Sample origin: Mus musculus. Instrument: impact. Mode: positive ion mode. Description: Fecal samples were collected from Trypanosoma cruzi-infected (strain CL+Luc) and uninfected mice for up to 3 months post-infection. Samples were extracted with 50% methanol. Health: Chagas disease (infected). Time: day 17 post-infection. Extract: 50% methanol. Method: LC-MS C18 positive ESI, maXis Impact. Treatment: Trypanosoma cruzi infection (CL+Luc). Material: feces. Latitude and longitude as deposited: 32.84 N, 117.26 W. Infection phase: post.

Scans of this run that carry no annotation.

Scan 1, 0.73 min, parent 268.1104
mz:84.0857 int:61
mz:110.0760 int:126
mz:136.0664 int:999
mz:137.0505 int:122
mz:137.0667 int:65
mz:137.1107 int:71
mz:150.0591 int:88
mz:152.0617 int:157
mz:153.0439 int:43
mz:162.0599 int:71
mz:198.0187 int:52
mz:221.1686 int:156
mz:244.0241 int:42
mz:266.1904 int:63

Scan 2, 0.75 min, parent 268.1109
mz:110.0753 int:135
mz:136.0657 int:999
mz:137.0519 int:95
mz:137.1106 int:78
mz:150.0610 int:67
mz:152.0605 int:145
mz:153.0420 int:43
mz:162.0582 int:47
mz:198.0179 int:55
mz:221.1681 int:140
mz:266.1917 int:54

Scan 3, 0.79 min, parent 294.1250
mz:88.0443 int:192
mz:96.0496 int:86
mz:126.0593 int:328
mz:138.0593 int:999
mz:144.0707 int:359
mz:144.1064 int:113
mz:162.0597 int:246
mz:176.0239 int:120
mz:188.0354 int:91
mz:194.0322 int:230
mz:196.0491 int:395
mz:197.0520 int:87
mz:204.0173 int:128
mz:212.0425 int:108
mz:220.0499 int:114
mz:222.0291 int:557
mz:223.0295 int:155
mz:224.0256 int:136
mz:236.0440 int:284
mz:237.0458 int:89
mz:238.0590 int:319
mz:240.0382 int:381
mz:242.0496 int:101
mz:250.0243 int:384
mz:251.0240 int:84
mz:252.0185 int:135
mz:264.0386 int:199
mz:270.0208 int:122

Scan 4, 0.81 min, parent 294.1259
mz:84.0863 int:88
mz:88.0454 int:229
mz:96.0476 int:102
mz:98.0649 int:83
mz:126.0597 int:310
mz:138.0589 int:999
mz:144.0696 int:511
mz:144.1053 int:79
mz:162.0595 int:273
mz:168.0697 int:107
mz:194.0334 int:133
mz:196.0490 int:348
mz:204.0189 int:261
mz:220.0477 int:84
mz:222.0288 int:540
mz:223.0296 int:149
mz:224.0292 int:103
mz:232.0143 int:96
mz:236.0444 int:289
mz:238.0603 int:153
mz:240.0397 int:269
mz:242.0488 int:133
mz:250.0226 int:359
mz:252.0185 int:98
mz:254.0507 int:98
mz:264.0379 int:296
mz:266.0449 int:88
mz:270.0231 int:118

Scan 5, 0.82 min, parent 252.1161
mz:84.0872 int:68
mz:119.0380 int:55
mz:123.0470 int:45
mz:129.1071 int:40
mz:134.0644 int:53
mz:136.0663 int:999
mz:137.0510 int:266
mz:144.0492 int:49
mz:148.0631 int:51
mz:149.0755 int:55
mz:162.0589 int:56
mz:162.0824 int:158
mz:163.0537 int:43
mz:188.0612 int:52
mz:192.0551 int:54
mz:193.0648 int:44
mz:234.9559 int:56

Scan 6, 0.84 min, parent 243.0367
mz:84.0859 int:65
mz:116.0530 int:50
mz:134.0636 int:184
mz:144.0503 int:95
mz:162.0589 int:999
mz:163.0621 int:102
mz:172.0085 int:63
mz:190.0217 int:82
mz:208.0328 int:144
mz:226.0430 int:108
mz:236.0260 int:73
mz:238.0070 int:53

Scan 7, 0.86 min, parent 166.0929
mz:79.0599 int:43
mz:91.0594 int:73
mz:93.0750 int:60
mz:103.0590 int:748
mz:105.0496 int:106
mz:120.0852 int:999
mz:121.0885 int:65

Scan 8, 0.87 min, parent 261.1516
mz:69.0751 int:56
mz:70.0717 int:46
mz:84.0505 int:117
mz:84.0867 int:999
mz:85.0887 int:40
mz:86.1013 int:745
mz:87.1052 int:43
mz:102.0630 int:96
mz:110.0756 int:47
mz:129.1058 int:74
mz:130.0549 int:154
mz:130.0890 int:47
mz:136.0778 int:49
mz:147.0974 int:41
mz:147.1164 int:51
mz:148.0645 int:155
mz:148.1200 int:40
mz:162.0581 int:96
mz:195.1144 int:41
mz:243.1738 int:54
mz:246.0901 int:153
mz:254.0370 int:47

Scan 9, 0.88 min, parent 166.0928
mz:77.0444 int:43
mz:79.0598 int:48
mz:91.0593 int:77
mz:93.0751 int:74
mz:95.0546 int:49
mz:103.0591 int:766
mz:104.0624 int:51
mz:105.0496 int:115
mz:120.0853 int:999
mz:121.0889 int:60

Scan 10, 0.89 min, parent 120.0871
mz:77.0445 int:315
mz:91.0597 int:449
mz:92.0627 int:54
mz:95.0546 int:307
mz:102.0506 int:128
mz:103.0588 int:999
mz:104.0621 int:80
mz:105.0493 int:705
mz:106.0527 int:69
mz:118.0685 int:104
mz:120.0847 int:182

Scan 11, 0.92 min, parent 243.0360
mz:116.0544 int:94
mz:120.0858 int:117
mz:134.0646 int:205
mz:144.0500 int:96
mz:162.0591 int:999
mz:163.0626 int:93
mz:172.0118 int:72
mz:190.0221 int:99
mz:199.0447 int:49
mz:208.0328 int:179
mz:226.0422 int:101
mz:236.0260 int:73
mz:238.0076 int:58

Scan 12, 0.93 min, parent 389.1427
mz:120.0852 int:999
mz:121.0888 int:104
mz:131.0539 int:43
mz:149.0641 int:57
mz:162.0586 int:84
mz:166.0903 int:617
mz:167.0943 int:77

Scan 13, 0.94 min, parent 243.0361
mz:116.0541 int:90
mz:120.0849 int:57
mz:134.0645 int:222
mz:144.0491 int:84
mz:162.0592 int:999
mz:163.0618 int:96
mz:172.0106 int:46
mz:190.0221 int:114
mz:208.0329 int:201
mz:218.0152 int:52
mz:219.9949 int:51
mz:226.0415 int:168
mz:236.0253 int:81
mz:238.0071 int:64

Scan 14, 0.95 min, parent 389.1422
mz:120.0853 int:999
mz:121.0888 int:108
mz:131.0541 int:52
mz:149.0637 int:60
mz:162.0592 int:88
mz:166.0906 int:657
mz:167.0933 int:60

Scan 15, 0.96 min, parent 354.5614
mz:110.0764 int:77
mz:120.0864 int:134
mz:134.0635 int:76
mz:136.0794 int:41
mz:162.0592 int:999
mz:163.0613 int:117
mz:166.0894 int:82
mz:185.0474 int:114
mz:188.0369 int:44
mz:190.0217 int:56
mz:194.0534 int:54
mz:199.0426 int:290
mz:208.0481 int:674
mz:218.0144 int:46
mz:219.9937 int:127
mz:226.0412 int:54
mz:230.0419 int:46
mz:236.0251 int:70
mz:238.0054 int:347
mz:243.0324 int:42
mz:254.0371 int:179
mz:256.0146 int:151
mz:280.0172 int:93

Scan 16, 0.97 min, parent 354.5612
mz:110.0753 int:62
mz:120.0844 int:165
mz:132.1078 int:53
mz:134.0646 int:62
mz:136.0806 int:57
mz:162.0588 int:999
mz:163.0636 int:107
mz:166.0914 int:79
mz:185.0469 int:72
mz:194.0522 int:59
mz:199.0431 int:323
mz:208.0478 int:798
mz:218.0146 int:45
mz:219.9946 int:209
mz:226.0413 int:47
mz:236.0276 int:83
mz:238.0067 int:382
mz:239.0080 int:51
mz:254.0366 int:201
mz:256.0150 int:209
mz:280.0180 int:70

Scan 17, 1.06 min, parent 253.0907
mz:84.0491 int:47
mz:84.0855 int:87
mz:110.0751 int:59
mz:118.0692 int:110
mz:120.0845 int:133
mz:130.0876 int:46
mz:136.0663 int:461
mz:137.0502 int:999
mz:138.0546 int:70
mz:144.0512 int:118
mz:149.0769 int:124
mz:150.0610 int:54
mz:161.0752 int:137
mz:162.0589 int:90
mz:163.0531 int:100
mz:169.9344 int:42
mz:193.0640 int:110
mz:208.0647 int:45
mz:216.9434 int:83
mz:234.9545 int:329

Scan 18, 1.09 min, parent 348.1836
mz:70.0721 int:55
mz:72.0862 int:112
mz:81.0360 int:144
mz:84.0867 int:102
mz:86.1029 int:80
mz:102.0604 int:73
mz:116.0751 int:57
mz:120.0843 int:263
mz:129.1054 int:151
mz:136.0659 int:999
mz:137.0704 int:62
mz:140.0758 int:90
mz:147.1172 int:67
mz:156.0851 int:74
mz:162.0568 int:51
mz:164.1141 int:53
mz:166.0903 int:159
mz:173.0990 int:48
mz:185.0973 int:73
mz:187.1488 int:286
mz:213.0892 int:48
mz:219.9974 int:48
mz:231.0998 int:106
mz:233.1334 int:70
mz:238.0057 int:111
mz:256.0188 int:121

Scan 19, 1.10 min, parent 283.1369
mz:84.0864 int:151
mz:103.0584 int:108
mz:110.0766 int:94
mz:118.0697 int:193
mz:119.0548 int:93
mz:120.0843 int:630
mz:121.0884 int:119
mz:123.0478 int:131
mz:123.0950 int:262
mz:124.0978 int:82
mz:130.0904 int:136
mz:132.0840 int:102
mz:136.0802 int:611
mz:144.0862 int:266
mz:145.0337 int:132
mz:146.0646 int:999
mz:147.0466 int:95
mz:150.0784 int:73
mz:152.0703 int:83
mz:153.0443 int:88
mz:157.0791 int:104
mz:159.0948 int:262
mz:165.0582 int:245
mz:170.0621 int:102
mz:177.0589 int:304
mz:182.0840 int:137
mz:188.0743 int:679
mz:263.9041 int:71

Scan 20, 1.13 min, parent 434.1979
mz:72.0866 int:118
mz:84.0848 int:92
mz:120.0850 int:171
mz:127.0913 int:443
mz:151.0912 int:100
mz:153.0437 int:110
mz:159.0631 int:213
mz:169.1010 int:999
mz:170.1014 int:119
mz:183.1169 int:169
mz:198.1655 int:98
mz:201.0724 int:773
mz:202.0756 int:83
mz:215.0887 int:95
mz:235.0602 int:171
mz:240.1727 int:178
mz:257.2001 int:219
mz:272.1478 int:283
mz:281.1495 int:111
mz:289.1741 int:204
mz:304.1181 int:123
mz:306.1324 int:219
mz:323.1599 int:447
mz:374.1732 int:204
mz:392.1815 int:534
mz:393.1811 int:107
mz:416.1793 int:292
mz:417.1722 int:154

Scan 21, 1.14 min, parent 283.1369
mz:72.0877 int:58
mz:84.0863 int:103
mz:103.0575 int:77
mz:107.0518 int:58
mz:118.0713 int:171
mz:119.0527 int:71
mz:120.0849 int:914
mz:121.0913 int:69
mz:123.0484 int:114
mz:123.0958 int:175
mz:130.0700 int:154
mz:132.0849 int:121
mz:134.1027 int:86
mz:136.0789 int:343
mz:143.0719 int:55
mz:144.0852 int:301
mz:146.0639 int:978
mz:147.0473 int:113
mz:151.1243 int:59
mz:157.0769 int:73
mz:159.0937 int:90
mz:165.0589 int:219
mz:170.0618 int:105
mz:177.0581 int:187
mz:182.0840 int:113
mz:188.0743 int:999
mz:189.0783 int:74
mz:263.9088 int:152

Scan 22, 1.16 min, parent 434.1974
mz:112.0440 int:52
mz:120.0845 int:49
mz:127.0913 int:227
mz:151.0907 int:56
mz:159.0629 int:127
mz:169.1012 int:469
mz:170.1043 int:57
mz:183.1177 int:52
mz:201.0727 int:352
mz:202.0765 int:41
mz:215.0882 int:43
mz:218.0994 int:52
mz:235.0599 int:65
mz:240.1748 int:79
mz:257.2003 int:87
mz:272.1479 int:103
mz:289.1729 int:85
mz:304.1161 int:38
mz:306.1330 int:96
mz:323.1599 int:183
mz:324.1599 int:35
mz:347.1588 int:37
mz:374.1719 int:95
mz:389.1711 int:38
mz:392.1803 int:208
mz:416.1808 int:67
mz:417.1724 int:50
mz:434.1914 int:999

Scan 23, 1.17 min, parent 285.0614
mz:70.0719 int:81
mz:74.0663 int:68
mz:84.0876 int:88
mz:110.0749 int:79
mz:116.0747 int:50
mz:118.0696 int:192
mz:119.0580 int:47
mz:130.0692 int:106
mz:132.0867 int:97
mz:136.0794 int:157
mz:142.0693 int:45
mz:144.0860 int:340
mz:145.0322 int:67
mz:146.0645 int:999
mz:147.0680 int:127
mz:152.0749 int:56
mz:153.0430 int:49
mz:157.0804 int:88
mz:159.0969 int:234
mz:165.0568 int:84
mz:170.0618 int:83
mz:175.1211 int:93
mz:177.0573 int:143
mz:182.0842 int:70
mz:188.0742 int:847
mz:189.0781 int:104
mz:229.1558 int:52
mz:271.1812 int:65

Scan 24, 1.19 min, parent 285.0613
mz:70.0716 int:113
mz:74.0662 int:48
mz:91.0590 int:56
mz:98.0622 int:52
mz:116.0771 int:47
mz:118.0690 int:175
mz:119.0531 int:67
mz:120.0849 int:80
mz:132.0846 int:167
mz:136.0806 int:142
mz:141.1055 int:51
mz:142.0714 int:57
mz:143.0765 int:50
mz:144.0857 int:434
mz:146.0649 int:925
mz:147.0672 int:117
mz:156.0749 int:99
mz:157.0801 int:60
mz:159.0959 int:177
mz:162.0909 int:55
mz:165.0561 int:97
mz:166.0909 int:58
mz:170.0625 int:82
mz:177.0589 int:89
mz:188.0742 int:999
mz:189.0773 int:67
mz:234.9549 int:53
mz:263.9047 int:60

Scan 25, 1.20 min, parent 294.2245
mz:72.0894 int:88
mz:84.0870 int:333
mz:100.0807 int:68
mz:103.0619 int:64
mz:107.0544 int:311
mz:120.0855 int:360
mz:130.0577 int:51
mz:136.0798 int:228
mz:146.0677 int:53
mz:147.1193 int:60
mz:149.0276 int:58
mz:158.0643 int:63
mz:165.0603 int:56
mz:166.0903 int:53
mz:182.0889 int:59
mz:206.1211 int:999
mz:207.1248 int:140
mz:277.1935 int:100
mz:294.2255 int:58

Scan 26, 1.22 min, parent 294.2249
mz:72.0836 int:63
mz:84.0862 int:359
mz:107.0538 int:345
mz:120.0846 int:290
mz:129.1050 int:83
mz:130.0560 int:153
mz:130.0886 int:87
mz:136.0806 int:91
mz:149.0272 int:75
mz:155.0865 int:60
mz:158.0944 int:64
mz:206.0835 int:62
mz:206.1207 int:999
mz:207.1269 int:106
mz:277.1579 int:69
mz:277.1948 int:141

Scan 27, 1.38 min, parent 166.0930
mz:77.0453 int:50
mz:84.0865 int:97
mz:84.9655 int:569
mz:91.0614 int:94
mz:93.0752 int:62
mz:95.0545 int:79
mz:102.9753 int:107
mz:103.0598 int:729
mz:104.0629 int:91
mz:105.0495 int:147
mz:116.0532 int:70
mz:120.0854 int:999
mz:121.0556 int:55
mz:121.0882 int:58
mz:133.9844 int:152
mz:142.9878 int:71
mz:164.0964 int:98

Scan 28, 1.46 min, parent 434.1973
mz:72.0866 int:39
mz:112.0448 int:52
mz:112.1163 int:47
mz:127.0908 int:190
mz:151.0922 int:56
mz:159.0635 int:83
mz:169.1014 int:464
mz:170.1040 int:44
mz:183.1167 int:38
mz:201.0730 int:314
mz:218.0993 int:39
mz:235.0608 int:71
mz:240.1732 int:80
mz:257.1995 int:91
mz:266.1026 int:39
mz:267.1846 int:38
mz:272.1456 int:106
mz:289.1721 int:82
mz:306.1342 int:87
mz:323.1600 int:163
mz:347.1591 int:42
mz:374.1697 int:77
mz:375.1573 int:45
mz:392.1814 int:200
mz:393.1830 int:41
mz:416.1816 int:103
mz:417.1677 int:62
mz:434.1916 int:999

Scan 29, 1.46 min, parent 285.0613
mz:70.0717 int:54
mz:110.0746 int:54
mz:118.0706 int:134
mz:129.1069 int:54
mz:130.0692 int:65
mz:132.0854 int:196
mz:136.0801 int:84
mz:137.0560 int:60
mz:142.0704 int:150
mz:143.0777 int:52
mz:144.0849 int:320
mz:146.0648 int:888
mz:147.0673 int:107
mz:153.0472 int:191
mz:156.0815 int:53
mz:159.0962 int:280
mz:170.0657 int:124
mz:175.1239 int:66
mz:188.0743 int:999
mz:189.0770 int:91
mz:204.0056 int:49
mz:222.0106 int:119
mz:240.0261 int:64
mz:263.9111 int:57
mz:283.1695 int:54

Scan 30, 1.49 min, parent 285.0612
mz:70.0730 int:83
mz:84.0857 int:111
mz:118.0705 int:206
mz:130.0711 int:88
mz:131.0752 int:55
mz:132.0853 int:110
mz:142.0666 int:80
mz:143.0776 int:79
mz:144.0846 int:291
mz:145.0879 int:44
mz:146.0648 int:984
mz:147.0668 int:146
mz:153.0447 int:101
mz:157.0824 int:152
mz:159.0955 int:153
mz:170.0627 int:105
mz:175.1210 int:95
mz:188.0747 int:999
mz:189.0766 int:103
mz:193.0064 int:45
mz:203.9988 int:124
mz:222.0110 int:139
mz:223.0127 int:46
mz:240.0210 int:56
mz:246.9019 int:65
mz:263.9093 int:59

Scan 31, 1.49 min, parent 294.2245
mz:72.0853 int:68
mz:84.0861 int:160
mz:100.0828 int:47
mz:107.0546 int:141
mz:120.0855 int:645
mz:121.0890 int:85
mz:145.0907 int:40
mz:149.0650 int:45
mz:185.9901 int:69
mz:204.0009 int:516
mz:204.9970 int:41
mz:206.1220 int:340
mz:207.1294 int:55
mz:222.0106 int:999
mz:223.0124 int:71
mz:240.0203 int:336
mz:277.1962 int:62

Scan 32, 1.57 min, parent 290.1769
mz:84.0868 int:73
mz:86.1026 int:268
mz:102.0596 int:53
mz:111.0483 int:65
mz:112.0917 int:76
mz:118.0910 int:57
mz:130.0701 int:91
mz:132.0862 int:59
mz:143.1214 int:299
mz:146.0647 int:57
mz:159.0950 int:109
mz:167.0202 int:46
mz:175.1229 int:65
mz:184.9759 int:182
mz:185.9890 int:111
mz:186.9673 int:46
mz:195.0162 int:98
mz:204.0009 int:605
mz:205.0033 int:74
mz:221.9728 int:56
mz:222.0112 int:999
mz:223.0125 int:51
mz:240.0201 int:340
mz:250.0040 int:50
mz:288.2055 int:68

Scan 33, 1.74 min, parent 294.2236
mz:72.0868 int:45
mz:84.0502 int:46
mz:84.0866 int:59
mz:103.0595 int:128
mz:107.0557 int:59
mz:120.0851 int:703
mz:121.0888 int:115
mz:130.0526 int:42
mz:132.0848 int:49
mz:148.0637 int:49
mz:149.0274 int:49
mz:149.0643 int:71
mz:185.9893 int:107
mz:203.9992 int:598
mz:205.0096 int:54
mz:206.1217 int:236
mz:207.1225 int:56
mz:220.0302 int:50
mz:222.0108 int:999
mz:223.0121 int:90
mz:240.0214 int:508
mz:277.1907 int:61
mz:292.2043 int:41

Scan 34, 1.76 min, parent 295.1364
mz:84.0866 int:65
mz:103.0596 int:114
mz:120.0850 int:999
mz:121.0697 int:55
mz:121.0899 int:115
mz:149.0641 int:46
mz:204.0013 int:46
mz:205.0025 int:52
mz:206.1207 int:176
mz:207.1223 int:44
mz:222.0118 int:75
mz:223.0121 int:87

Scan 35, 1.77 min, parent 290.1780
mz:84.0870 int:110
mz:84.9677 int:41
mz:86.1015 int:88
mz:102.0587 int:41
mz:132.0837 int:59
mz:143.1255 int:97
mz:144.0854 int:59
mz:146.0659 int:60
mz:147.0616 int:41
mz:159.0924 int:73
mz:184.9729 int:43
mz:185.9888 int:51
mz:204.0001 int:707
mz:205.0031 int:46
mz:209.9530 int:47
mz:222.0106 int:999
mz:223.0137 int:81
mz:240.0202 int:433
mz:242.0328 int:42
mz:254.0382 int:52

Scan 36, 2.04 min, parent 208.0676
mz:70.0686 int:46
mz:89.0451 int:41
mz:107.0533 int:75
mz:116.0550 int:86
mz:134.0661 int:45
mz:136.0832 int:40
mz:138.9677 int:76
mz:144.0305 int:44
mz:144.0490 int:347
mz:146.0651 int:95
mz:148.0439 int:148
mz:149.0479 int:47
mz:156.9791 int:77
mz:162.0588 int:999
mz:163.0599 int:78
mz:174.9886 int:171
mz:184.9738 int:80

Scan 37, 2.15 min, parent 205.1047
mz:91.0589 int:116
mz:107.0533 int:54
mz:115.0592 int:216
mz:116.0560 int:44
mz:117.0640 int:168
mz:118.0695 int:999
mz:119.0704 int:69
mz:130.0684 int:182
mz:132.0853 int:352
mz:138.9691 int:55
mz:142.0690 int:347
mz:143.0774 int:529
mz:144.0485 int:110
mz:144.0845 int:514
mz:145.0914 int:45
mz:146.0645 int:854
mz:155.0640 int:82
mz:156.9807 int:42
mz:159.0951 int:244
mz:162.0578 int:168
mz:170.0643 int:193
mz:174.9895 int:117
mz:184.9749 int:57
mz:188.0740 int:184

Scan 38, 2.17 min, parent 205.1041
mz:91.0593 int:82
mz:115.0587 int:149
mz:117.0627 int:143
mz:118.0697 int:963
mz:119.0724 int:41
mz:130.0690 int:165
mz:132.0843 int:270
mz:142.0695 int:248
mz:143.0769 int:468
mz:144.0497 int:62
mz:144.0850 int:449
mz:146.0645 int:999
mz:147.0677 int:67
mz:155.0647 int:57
mz:159.0955 int:150
mz:160.0804 int:60
mz:162.0589 int:40
mz:170.0638 int:182
mz:174.9900 int:59
mz:188.0743 int:173

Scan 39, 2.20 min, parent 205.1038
mz:91.0582 int:61
mz:115.0586 int:163
mz:117.0629 int:129
mz:118.0697 int:948
mz:119.0723 int:60
mz:130.0696 int:176
mz:132.0850 int:322
mz:142.0697 int:220
mz:143.0767 int:486
mz:144.0845 int:426
mz:146.0643 int:999
mz:147.0675 int:76
mz:155.0656 int:45
mz:159.0965 int:198
mz:170.0638 int:183
mz:188.0747 int:152

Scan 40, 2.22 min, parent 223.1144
mz:84.0862 int:56
mz:84.9637 int:44
mz:103.0599 int:181
mz:107.0538 int:66
mz:120.0850 int:999
mz:121.0691 int:45
mz:121.0888 int:43
mz:134.9424 int:55
mz:149.0641 int:115
mz:150.0622 int:59
mz:156.9806 int:42
mz:166.0885 int:74
mz:174.9883 int:122
mz:206.1206 int:41

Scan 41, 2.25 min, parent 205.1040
mz:91.0591 int:76
mz:115.0586 int:172
mz:117.0627 int:134
mz:118.0697 int:999
mz:119.0730 int:48
mz:130.0692 int:187
mz:132.0850 int:287
mz:142.0695 int:214
mz:143.0768 int:433
mz:144.0846 int:441
mz:146.0642 int:800
mz:147.0679 int:63
mz:155.0649 int:45
mz:159.0957 int:150
mz:170.0641 int:139
mz:188.0747 int:131

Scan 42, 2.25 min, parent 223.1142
mz:84.0871 int:64
mz:93.0767 int:52
mz:103.0581 int:108
mz:120.0851 int:999
mz:121.0882 int:80
mz:129.1075 int:50
mz:130.0686 int:43
mz:149.0200 int:44
mz:166.0904 int:117
mz:174.9882 int:89
mz:184.9745 int:80

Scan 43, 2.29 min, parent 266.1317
mz:84.0838 int:67
mz:86.1010 int:55
mz:93.0598 int:50
mz:97.9756 int:56
mz:107.0544 int:369
mz:110.0767 int:50
mz:129.1063 int:64
mz:135.0554 int:58
mz:146.0642 int:61
mz:150.0606 int:104
mz:150.0818 int:999
mz:162.0581 int:58
mz:170.0163 int:50
mz:170.9677 int:55
mz:174.0214 int:53
mz:194.0541 int:117
mz:206.0371 int:61
mz:206.1205 int:163
mz:207.1239 int:51
mz:224.0273 int:57
mz:234.9541 int:56
mz:242.0360 int:54
mz:260.0485 int:96
mz:264.1351 int:106

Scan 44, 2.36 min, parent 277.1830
mz:70.0696 int:117
mz:82.0708 int:85
mz:84.0869 int:145
mz:84.9677 int:60
mz:91.0594 int:170
mz:100.0805 int:999
mz:107.0548 int:60
mz:116.0749 int:71
mz:118.0907 int:579
mz:120.0845 int:72
mz:128.0743 int:67
mz:136.0810 int:532
mz:149.0270 int:90
mz:163.0304 int:56
mz:175.0895 int:56
mz:198.9323 int:68
mz:203.9438 int:77
mz:213.9250 int:59
mz:216.9456 int:145
mz:231.1546 int:71
mz:234.9211 int:63
mz:234.9552 int:999
mz:235.9629 int:76
mz:252.9643 int:206
mz:259.1448 int:53

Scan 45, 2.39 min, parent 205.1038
mz:91.0594 int:83
mz:115.0589 int:211
mz:117.0632 int:122
mz:118.0698 int:940
mz:119.0728 int:56
mz:130.0698 int:182
mz:132.0853 int:293
mz:142.0690 int:233
mz:143.0772 int:467
mz:144.0847 int:438
mz:146.0644 int:999
mz:147.0677 int:65
mz:155.0643 int:46
mz:159.0958 int:168
mz:170.0637 int:179
mz:188.0746 int:168

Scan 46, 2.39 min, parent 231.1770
mz:69.0778 int:72
mz:72.0874 int:357
mz:84.0850 int:137
mz:86.1013 int:999
mz:87.1044 int:101
mz:120.0847 int:57
mz:130.0726 int:50
mz:132.0876 int:46
mz:132.1062 int:113

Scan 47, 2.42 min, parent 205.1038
mz:91.0597 int:70
mz:115.0588 int:182
mz:117.0632 int:129
mz:118.0698 int:978
mz:119.0729 int:51
mz:130.0695 int:193
mz:132.0849 int:304
mz:142.0692 int:239
mz:143.0770 int:465
mz:144.0847 int:451
mz:146.0644 int:999
mz:147.0671 int:55
mz:155.0645 int:54
mz:159.0963 int:175
mz:170.0639 int:206
mz:188.0747 int:159

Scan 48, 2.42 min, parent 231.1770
mz:69.0762 int:104
mz:72.0866 int:577
mz:84.0856 int:150
mz:86.1018 int:999
mz:103.0607 int:44
mz:110.0768 int:57
mz:129.1059 int:116
mz:130.0711 int:49
mz:130.1025 int:46
mz:132.1075 int:90
mz:159.0930 int:54

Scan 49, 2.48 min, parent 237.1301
mz:84.0861 int:226
mz:103.0579 int:50
mz:105.0747 int:42
mz:107.0618 int:43
mz:110.0754 int:72
mz:111.0762 int:42
mz:120.0848 int:999
mz:121.0904 int:97
mz:123.0575 int:63
mz:129.1053 int:99
mz:130.0936 int:52
mz:144.0856 int:53
mz:166.0909 int:204
mz:169.9375 int:42
mz:183.9167 int:51
mz:192.0808 int:48
mz:198.9268 int:56
mz:216.9385 int:45
mz:234.9539 int:262

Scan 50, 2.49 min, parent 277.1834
mz:70.0716 int:106
mz:72.0851 int:51
mz:82.0709 int:134
mz:84.0858 int:100
mz:91.0588 int:200
mz:100.0805 int:742
mz:101.0821 int:54
mz:110.0775 int:56
mz:116.0746 int:276
mz:118.0910 int:518
mz:119.0543 int:224
mz:120.0844 int:104
mz:123.0834 int:73
mz:130.0676 int:43
mz:136.0802 int:999
mz:137.0825 int:44
mz:152.0749 int:46
mz:175.0908 int:40
mz:234.9560 int:234
mz:252.9644 int:73

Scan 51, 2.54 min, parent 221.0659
mz:84.0852 int:66
mz:107.0647 int:184
mz:108.0728 int:714
mz:109.0763 int:41
mz:110.0763 int:57
mz:120.0862 int:115
mz:159.0832 int:79
mz:169.0661 int:60
mz:170.0720 int:41
mz:185.0854 int:691
mz:186.0943 int:999
mz:187.0934 int:74
mz:221.0631 int:243
